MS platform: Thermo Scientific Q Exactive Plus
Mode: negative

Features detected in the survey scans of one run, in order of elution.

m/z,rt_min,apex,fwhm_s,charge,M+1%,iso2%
273.008,5.47,1.0e6,3,1,10,4
310.094,5.47,5.1e5,3,1,14,-
395.193,5.47,2.0e5,3,1,22,-
641.137,5.47,1.4e5,13,-,-,-
383.009,5.48,3.0e5,3,1,18,-
241.120,5.48,1.2e5,5,1,11,-
129.056,5.50,9.0e5,8,1,6,-
457.136,5.50,1.4e5,3,1,22,-
451.219,5.50,1.1e5,5,1,25,-
130.088,5.51,6.9e5,5,1,5,-
698.338,5.51,5.6e5,3,1,35,8
227.020,5.51,2.9e5,4,1,10,-
173.093,5.51,2.7e5,3,1,8,-
181.015,5.51,1.2e5,4,-,-,-
111.009,5.51,1.1e5,4,-,-,-
298.141,5.51,1.1e5,4,-,-,-
388.170,5.52,7.4e5,4,1,12,-
399.189,5.52,5.4e5,8,1,18,-
399.040,5.52,5.0e5,3,1,14,-
500.273,5.52,2.7e5,3,1,23,-
431.214,5.52,1.1e5,8,-,-,-
450.162,5.54,8.3e5,3,1,20,-
332.126,5.54,6.3e5,3,1,17,-
121.030,5.54,6.2e5,11,-,-,-
389.183,5.54,4.5e5,4,1,19,-
549.220,5.54,3.5e5,4,1,30,-
343.199,5.54,3.5e5,6,1,15,-
246.099,5.54,1.5e5,3,-,-,-
305.079,5.54,1.1e5,4,-,-,-
643.307,5.55,1.5e5,3,1,30,-
259.073,5.56,8.1e5,4,1,14,-
159.067,5.56,4.3e5,6,-,-,-
318.110,5.57,1.0e6,6,1,15,2
655.346,5.57,1.8e5,4,1,32,-
785.393,5.57,1.5e5,3,1,45,-
327.073,5.58,6.8e5,3,1,16,-
366.047,5.58,5.5e5,3,1,17,-
253.120,5.58,2.6e5,4,1,11,-
755.228,5.58,1.1e5,3,1,37,-
446.169,5.58,1.0e5,3,1,23,-
331.132,5.60,3.2e5,4,1,13,-
178.051,5.60,2.3e5,5,-,-,-
316.188,5.60,1.6e5,4,-,-,-
267.130,5.61,2.1e5,4,-,-,-
408.178,5.61,1.6e5,4,1,20,-
286.178,5.61,1.5e5,4,1,16,-
326.209,5.62,1.6e5,5,1,23,-
433.137,5.62,1.1e5,4,1,21,-
358.199,5.63,8.4e5,5,1,16,2
529.264,5.63,1.2e5,4,1,24,-
287.151,5.64,2.6e5,7,1,15,-
243.124,5.65,7.8e5,8,1,12,-
304.104,5.65,7.7e5,4,1,13,-
263.104,5.65,5.5e5,4,1,13,-
236.057,5.65,2.2e5,4,1,13,-
261.125,5.66,9.3e5,30,1,15,-
291.088,5.66,3.6e5,11,1,16,-
211.025,5.66,1.8e5,4,-,-,-
673.272,5.66,1.1e5,3,1,43,-
177.020,5.67,3.2e5,4,1,10,-
233.007,5.67,2.0e5,4,1,11,-
249.997,5.67,1.1e5,4,-,-,-
371.045,5.68,5.4e5,4,1,15,5
245.013,5.68,2.7e5,4,1,11,-
395.193,5.69,5.4e5,4,1,19,-
270.992,5.69,1.9e5,4,-,-,-
412.183,5.69,1.5e5,4,1,18,-
391.138,5.69,1.4e5,4,-,-,-
353.146,5.70,1.0e6,3,1,15,3
229.099,5.70,3.1e5,4,1,16,-
300.193,5.70,2.7e5,5,1,14,-
555.209,5.70,1.3e5,3,1,24,-
378.168,5.70,1.1e5,4,-,-,-
439.183,5.71,2.4e5,4,1,21,-
356.147,5.71,1.6e5,4,1,16,-
211.062,5.72,6.2e5,4,1,9,-
306.168,5.72,1.7e5,3,-,-,-
311.159,5.72,1.3e5,3,1,11,-
179.035,5.73,1.5e5,4,-,-,-
497.131,5.76,5.7e5,3,1,25,4
451.125,5.76,4.8e5,3,1,23,-
415.221,5.76,2.9e5,3,1,17,-
514.121,5.76,1.5e5,3,1,25,-
609.147,5.76,1.1e5,3,1,32,-
281.140,5.76,1.1e5,3,1,22,-
327.146,5.76,1.0e5,4,-,-,-
549.220,5.77,2.7e5,4,1,26,-
241.120,5.80,6.8e5,3,1,13,-
391.199,5.80,1.1e5,4,1,22,-
344.183,5.80,8.8e5,4,1,16,2
253.036,5.80,6.0e5,4,1,11,-
595.169,5.80,3.5e5,4,1,30,6
137.025,5.80,3.1e5,4,1,7,-
339.109,5.80,1.5e5,4,1,17,-
385.061,5.80,1.2e5,3,1,16,-
593.152,5.81,9.2e5,10,1,29,-
297.062,5.81,5.7e5,3,1,15,-
304.104,5.82,7.5e5,4,1,12,-
613.285,5.82,2.2e5,3,1,30,-
687.288,5.83,6.4e5,3,1,35,9
309.156,5.83,2.3e5,5,1,15,-
594.279,5.83,1.7e5,3,1,30,-
332.126,5.83,1.6e5,4,1,16,-
429.199,5.83,1.6e5,3,-,-,-
775.363,5.84,2.3e5,3,1,52,-
455.154,5.84,1.9e5,3,1,22,-
677.246,5.84,1.5e5,3,1,30,-
771.242,5.84,1.1e5,3,-,-,-
475.240,5.86,1.4e5,7,1,22,-
153.020,5.86,1.8e5,6,-,-,-
336.121,5.86,1.6e5,4,-,-,-
371.045,5.88,5.0e5,4,1,15,-
307.086,5.88,1.4e5,5,1,14,-
475.089,5.88,1.2e5,4,1,17,-
819.354,5.88,1.1e5,4,1,41,-
367.213,5.89,4.9e5,3,1,21,-
201.114,5.89,4.8e5,3,1,9,-
326.209,5.89,4.5e5,4,1,18,-
376.153,5.92,2.0e5,5,1,18,-
205.109,5.92,1.1e5,4,-,-,-
358.199,5.92,3.9e5,8,1,19,-
157.051,5.92,1.5e5,4,-,-,-
347.078,5.93,8.1e5,4,1,18,-
353.035,5.93,1.1e5,10,-,-,-
374.089,5.95,6.0e5,3,1,24,-
357.060,5.95,5.5e5,3,1,17,-
325.049,5.95,4.9e5,3,1,15,27
490.196,5.95,2.5e5,18,-,-,-
594.243,5.95,2.5e5,5,1,34,-
319.083,5.95,2.0e5,3,1,19,-
403.065,5.95,1.9e5,3,1,14,-
463.089,5.95,1.6e5,3,1,21,-
387.050,5.95,1.4e5,3,-,-,-
379.104,5.95,1.3e5,3,-,-,-
247.545,5.95,1.1e5,4,-,-,-
388.997,5.95,1.1e5,4,1,19,20
302.152,5.96,8.6e5,3,1,17,-
673.272,5.96,3.1e5,3,1,31,23
533.225,5.96,2.0e5,3,1,23,-
209.046,5.96,1.8e5,7,1,8,-
592.231,5.96,1.5e5,3,-,-,-
287.057,5.96,1.1e5,4,-,-,-
323.125,5.97,6.8e5,4,1,16,-
472.242,5.98,1.5e5,4,1,26,-
446.189,5.98,1.5e5,3,1,31,-
408.178,5.98,1.1e5,5,1,19,-
448.183,5.99,1.2e6,4,1,20,3
211.062,5.99,1.5e5,3,-,-,-
461.168,5.99,1.1e5,4,-,-,-
421.164,5.99,1.0e5,4,1,25,-
348.167,5.99,2.3e5,4,1,18,13
399.004,6.01,3.1e5,4,1,16,-
687.288,6.02,6.7e5,3,1,36,9
267.088,6.02,1.5e5,3,-,-,-
390.132,6.02,1.3e5,4,1,21,-
383.009,6.02,1.1e5,4,-,-,-
511.056,6.03,3.3e5,3,1,23,-
470.227,6.05,4.1e5,10,1,23,-
363.167,6.05,1.2e5,4,1,18,-
491.182,6.05,1.2e5,3,1,18,-
227.130,6.05,9.1e5,4,1,11,-
819.355,6.07,2.7e5,3,1,42,13
452.178,6.07,1.6e5,8,1,21,-
246.099,6.07,1.1e5,4,-,-,-
385.115,6.07,1.4e5,3,1,20,-
735.158,6.07,1.4e5,6,1,40,-
459.211,6.08,8.5e5,3,1,20,3
354.084,6.08,7.8e5,3,1,16,-
337.094,6.08,7.2e5,3,1,16,2
241.109,6.08,4.0e5,3,1,12,-
422.206,6.08,2.3e5,3,1,18,-
497.240,6.08,1.1e5,5,1,25,-
397.172,6.09,8.6e5,3,1,19,-
246.992,6.09,2.6e5,4,1,6,-
577.136,6.10,4.7e5,5,1,34,8
273.078,6.10,1.4e5,4,1,19,-
389.183,6.11,9.7e5,6,1,20,-
304.116,6.11,2.9e5,3,1,11,-
465.105,6.12,7.2e5,3,1,23,4
643.298,6.12,4.1e5,4,1,32,7
528.101,6.12,1.5e5,3,1,18,-
505.195,6.14,2.0e5,5,1,26,-
250.073,6.15,6.3e5,4,1,11,-
904.424,6.15,1.1e5,3,1,50,-
283.047,6.16,7.3e5,3,1,13,-
656.148,6.16,6.4e5,3,1,32,8
167.035,6.16,2.4e5,4,-,-,-
519.267,6.16,1.4e5,8,1,23,-
469.082,6.16,1.3e5,4,1,24,-
661.141,6.16,1.2e5,3,1,29,-
294.099,6.17,4.6e5,4,1,13,-
365.052,6.17,3.0e5,5,1,18,-
382.043,6.17,1.8e5,4,-,-,-
319.047,6.18,9.1e5,4,1,16,2
473.225,6.18,3.4e5,4,1,18,-
260.115,6.19,2.1e5,3,1,9,-
472.242,6.19,1.5e5,3,1,22,-
172.098,6.20,8.9e5,4,1,9,-
277.156,6.20,6.4e5,4,1,17,-
300.136,6.21,8.9e5,10,1,18,2
458.004,6.21,7.6e5,4,1,12,93
441.014,6.21,4.7e5,3,1,14,92
461.998,6.21,2.2e5,4,1,16,11
445.008,6.21,1.4e5,3,1,13,-
280.083,6.21,1.1e5,5,1,19,-
657.278,6.22,8.0e5,16,1,35,10
433.174,6.22,2.8e5,27,1,23,-
221.046,6.23,1.8e5,3,1,14,-
353.183,6.23,1.9e5,7,1,17,-
281.068,6.23,1.5e5,4,1,14,-
199.059,6.23,1.4e5,4,-,-,-
85.066,6.23,1.3e5,4,-,-,-
387.167,6.25,1.1e6,4,1,20,3
450.163,6.25,2.3e5,3,1,19,-
390.132,6.25,2.2e5,3,1,19,-
357.215,6.25,2.2e5,3,1,22,-
516.269,6.25,1.6e5,3,1,23,-
363.110,6.25,1.0e5,3,1,21,-
753.356,6.25,3.0e5,3,1,38,9
337.152,6.25,1.3e5,3,1,18,-
112.986,6.28,7.3e5,55,-,-,-
541.231,6.28,3.0e5,3,1,27,-
201.114,6.28,1.1e5,4,-,-,-
563.142,6.29,1.4e5,5,1,26,-
385.115,6.30,1.5e5,4,1,20,-
230.104,6.30,1.3e5,5,-,-,-
249.089,6.31,3.3e5,4,1,12,-
643.298,6.31,3.1e5,3,1,36,10
328.225,6.31,2.2e5,4,1,17,-
490.215,6.31,1.9e5,4,1,17,-
381.193,6.31,1.8e5,7,1,20,-
392.184,6.32,7.4e5,3,1,19,2
313.057,6.32,2.0e5,3,1,13,-
377.136,6.33,4.5e5,3,1,17,3
541.194,6.33,2.0e5,3,1,30,-
775.364,6.33,1.2e5,3,1,42,-
367.014,6.34,9.1e5,3,1,15,3
344.129,6.34,3.0e5,3,1,16,-
323.136,6.34,1.1e5,3,-,-,-
146.966,6.35,1.3e5,40,-,-,-
365.183,6.35,1.1e5,3,-,-,-
303.088,6.37,1.3e6,3,1,17,2
594.243,6.37,4.4e5,3,1,32,6
345.099,6.37,1.0e5,5,1,23,-
190.052,6.38,2.5e5,3,1,14,-
357.158,6.38,1.2e5,14,-,-,-
429.105,6.39,2.5e5,5,1,22,-
371.099,6.41,6.1e5,4,1,16,-
385.247,6.41,4.0e5,3,1,20,-
295.119,6.41,1.8e5,4,1,18,-
688.138,6.41,1.3e5,4,1,34,-
378.168,6.42,1.1e6,4,1,19,2
164.072,6.42,3.9e5,4,1,8,-
207.078,6.42,2.4e5,4,1,11,-
487.242,6.42,1.6e5,4,1,25,-
719.163,6.42,1.2e5,10,1,41,-
441.199,6.43,7.7e5,3,1,20,-
277.156,6.43,7.2e5,4,1,18,-
465.273,6.43,4.4e5,4,1,26,-
353.034,6.45,5.1e5,3,1,14,-
687.288,6.45,3.0e5,3,1,34,9
563.293,6.46,1.4e5,9,1,25,-
420.211,6.46,1.1e5,4,1,24,-
357.215,6.46,1.2e6,4,1,18,1
307.141,6.47,1.1e6,4,1,14,2
319.047,6.47,1.3e5,3,-,-,-
370.136,6.47,1.1e5,4,1,18,-
517.251,6.48,5.6e5,3,1,23,4
819.355,6.48,2.3e5,4,1,42,10
227.129,6.48,1.1e5,6,1,14,-
287.057,6.49,7.3e5,4,1,17,-
595.132,6.50,1.4e5,3,1,24,-
207.067,6.51,5.7e5,4,1,11,3
497.240,6.51,4.6e5,4,1,25,6
467.168,6.51,1.5e5,3,1,21,-
230.104,6.51,1.2e5,4,-,-,-
340.225,6.51,1.2e5,4,-,-,-
565.215,6.52,1.8e5,4,1,32,-
201.114,6.52,1.4e5,4,-,-,-
302.089,6.53,1.2e6,4,1,12,-
195.103,6.53,5.1e5,4,1,11,-
172.098,6.53,3.3e5,4,1,9,-
261.075,6.53,2.4e5,4,-,-,-
642.348,6.53,2.3e5,4,1,31,-
671.199,6.53,2.1e5,4,1,39,-
397.024,6.53,1.8e5,4,1,14,-
441.236,6.53,1.8e5,3,-,-,-
479.193,6.53,1.7e5,3,-,-,-
531.231,6.53,1.3e5,6,-,-,-
339.018,6.53,1.1e5,4,-,-,-
493.100,6.54,1.1e6,3,-,-,-
112.986,6.54,7.7e5,34,1,2,-
483.071,6.54,3.1e5,3,1,22,30
687.194,6.54,2.6e5,3,1,30,-
532.111,6.54,1.2e5,4,1,30,-
673.215,6.54,1.1e5,3,1,46,-
159.067,6.56,8.4e5,4,1,7,-
383.045,6.56,6.3e5,3,1,15,-
472.185,6.56,6.1e5,15,-,-,-
288.110,6.56,3.5e5,4,1,11,-
293.101,6.56,1.8e5,7,-,-,-
314.209,6.56,1.4e5,4,1,19,-
451.235,6.56,1.4e5,3,-,-,-
310.130,6.56,1.0e5,3,-,-,-
372.215,6.57,1.9e5,3,1,17,-
330.204,6.57,1.3e5,7,1,17,-
273.078,6.58,2.7e5,5,1,17,-
498.258,6.59,5.3e5,6,1,26,-
397.209,6.59,1.4e5,4,1,19,-
300.194,6.59,1.9e5,3,1,13,-
755.227,6.59,1.1e5,6,-,-,-
433.104,6.61,2.7e5,19,1,21,-
775.363,6.61,3.6e5,3,1,40,13
698.338,6.61,3.2e5,4,1,36,9
534.241,6.61,2.8e5,2,1,24,-
473.188,6.61,1.4e5,15,-,-,-
429.105,6.62,5.8e5,4,1,22,-
392.184,6.62,5.3e5,4,1,22,-
801.213,6.62,4.0e5,4,1,41,13
189.077,6.62,2.0e5,4,-,-,-
403.162,6.63,3.4e5,4,1,18,-
289.084,6.63,2.3e5,5,1,14,-
319.047,6.63,1.2e5,3,-,-,-
643.332,6.64,4.9e5,3,1,32,9
161.082,6.64,3.6e5,4,1,7,-
252.052,6.64,2.6e5,3,1,13,-
203.093,6.64,1.6e5,4,-,-,-
577.136,6.65,1.5e5,4,-,-,-
609.148,6.66,1.1e6,3,1,30,7
275.105,6.66,3.4e5,3,1,13,-
672.143,6.66,2.1e5,3,1,32,-
655.153,6.66,1.5e5,3,-,-,-
433.209,6.66,1.4e5,8,1,20,-
368.173,6.66,1.2e5,4,1,23,-
431.193,6.66,1.1e5,6,1,23,-
311.078,6.67,4.2e5,20,-,-,-
317.067,6.67,1.5e5,3,1,15,-
466.113,6.67,1.1e5,3,2,32,-
613.286,6.68,1.0e6,4,1,32,7
358.199,6.68,4.9e5,4,1,16,-
344.220,6.68,2.0e5,3,1,17,-
391.105,6.68,1.2e5,8,1,22,-
725.265,6.68,1.1e5,3,1,42,-
383.009,6.70,7.6e5,11,1,16,3
341.089,6.70,6.6e5,18,1,17,3
1051.518,6.70,5.1e5,3,1,57,23
593.223,6.70,3.6e5,3,1,28,8
957.380,6.70,3.6e5,5,1,52,17
101.024,6.71,2.1e5,3,1,7,-
625.160,6.71,1.6e5,3,1,27,-
357.215,6.71,1.1e5,4,-,-,-
610.213,6.71,1.0e5,6,1,24,-
311.104,6.72,1.4e5,3,1,18,-
330.139,6.72,1.4e5,4,1,18,-
607.320,6.72,1.4e5,9,1,44,-
465.105,6.73,2.6e5,4,-,-,-
304.104,6.73,1.8e5,4,-,-,-
197.119,6.73,1.8e5,4,1,11,-
532.246,6.73,1.3e5,3,1,23,-
383.045,6.73,1.1e5,3,-,-,-
485.225,6.73,8.2e5,3,1,20,5
316.167,6.73,2.7e5,3,1,17,-
345.099,6.73,2.2e5,6,1,21,-
281.067,6.74,7.4e5,3,1,14,-
135.045,6.74,1.2e5,7,-,-,-
371.220,6.74,1.2e5,3,-,-,-
561.278,6.76,7.6e5,4,1,26,6
547.298,6.76,2.7e5,3,1,24,-
372.215,6.76,2.4e5,5,1,18,-
330.204,6.76,1.9e5,3,1,13,-
454.174,6.76,1.1e5,14,-,-,-
719.163,6.76,4.9e5,4,1,39,10
367.014,6.76,4.8e5,4,1,17,4
395.172,6.78,1.6e5,4,1,25,-
417.179,6.78,1.2e5,3,1,24,-
360.195,6.78,1.0e5,13,-,-,-
250.073,6.78,3.6e5,3,1,13,-
164.072,6.78,2.1e5,4,-,-,-
340.225,6.78,2.1e5,3,1,16,-
313.069,6.78,1.7e5,3,1,12,-
217.109,6.79,8.3e5,3,1,11,-
577.158,6.81,8.5e5,3,1,31,5
656.148,6.81,5.3e5,4,1,31,8
307.141,6.81,1.1e5,4,1,16,-
163.041,6.81,5.0e5,3,1,9,-
403.162,6.81,3.7e5,4,1,20,4
639.158,6.81,2.4e5,3,1,57,19
544.148,6.81,1.9e5,3,1,34,-
280.083,6.81,1.1e5,3,-,-,-
575.255,6.82,1.3e5,8,1,25,-
403.173,6.83,2.9e5,3,1,17,9
643.298,6.83,2.2e5,4,1,33,8
146.966,6.83,1.7e5,10,-,-,-
333.135,6.83,1.3e5,3,1,20,-
300.194,6.83,2.8e5,4,1,14,-
314.209,6.83,1.1e5,4,-,-,-
337.178,6.85,4.0e5,4,1,16,-
415.221,6.85,1.2e5,4,-,-,-
385.057,6.85,1.1e5,3,-,-,-
269.104,6.86,8.5e5,3,1,14,-
